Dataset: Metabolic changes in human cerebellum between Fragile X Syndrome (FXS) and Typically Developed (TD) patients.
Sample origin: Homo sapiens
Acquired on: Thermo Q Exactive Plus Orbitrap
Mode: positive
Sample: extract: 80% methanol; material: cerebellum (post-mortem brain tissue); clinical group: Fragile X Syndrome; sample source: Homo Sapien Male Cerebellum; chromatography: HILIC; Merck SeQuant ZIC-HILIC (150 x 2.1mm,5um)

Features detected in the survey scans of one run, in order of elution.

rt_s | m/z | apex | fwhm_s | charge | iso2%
844 | 219.174 | 2.1e4 | 12 | - | -
844 | 216.878 | 2.1e4 | 29 | - | -
844 | 213.947 | 1.8e4 | 15 | - | -
844 | 255.232 | 1.8e4 | 10 | - | -
846 | 134.081 | 4.7e4 | 19 | - | -
846 | 100.040 | 2.8e4 | 70 | - | -
846 | 125.082 | 2.3e4 | 55 | - | -
846 | 308.279 | 2.0e4 | 39 | - | -
846 | 251.200 | 1.7e4 | 6 | - | -
847 | 140.082 | 2.6e4 | 51 | - | -
847 | 258.170 | 1.9e4 | 23 | - | -
849 | 437.345 | 3.1e4 | 44 | - | -
849 | 316.285 | 2.7e4 | 132 | - | -
849 | 137.046 | 1.8e4 | 13 | - | -
850 | 254.898 | 3.3e4 | 158 | - | -
850 | 136.087 | 3.0e4 | 80 | - | -
850 | 225.185 | 1.9e4 | 20 | - | -
850 | 128.143 | 1.8e4 | 10 | - | -
850 | 181.060 | 1.6e4 | 13 | - | -
852 | 107.967 | 3.1e4 | 57 | - | -
852 | 420.332 | 2.3e4 | 70 | - | -
852 | 209.154 | 2.3e4 | 93 | - | -
852 | 248.895 | 2.2e4 | 10 | - | -
852 | 342.139 | 2.1e4 | 13 | - | -
852 | 302.196 | 2.1e4 | 42 | - | -
852 | 97.065 | 2.1e4 | 36 | - | -
852 | 753.518 | 2.0e4 | 16 | - | -
853 | 74.095 | 5.1e4 | 28 | - | -
853 | 98.985 | 2.8e4 | 94 | - | -
853 | 336.310 | 2.5e4 | 20 | - | -
853 | 211.169 | 2.3e4 | 107 | - | -
853 | 212.033 | 2.3e4 | 26 | - | -
853 | 271.226 | 2.3e4 | 16 | - | -
853 | 184.986 | 1.9e4 | 15 | - | -
853 | 187.108 | 1.8e4 | 22 | - | -
854 | 199.169 | 2.8e4 | 62 | - | -
854 | 116.976 | 2.6e4 | 49 | - | -
854 | 533.388 | 2.1e4 | 29 | - | -
854 | 96.064 | 2.1e4 | 45 | - | -
854 | 219.027 | 2.0e4 | 15 | - | -
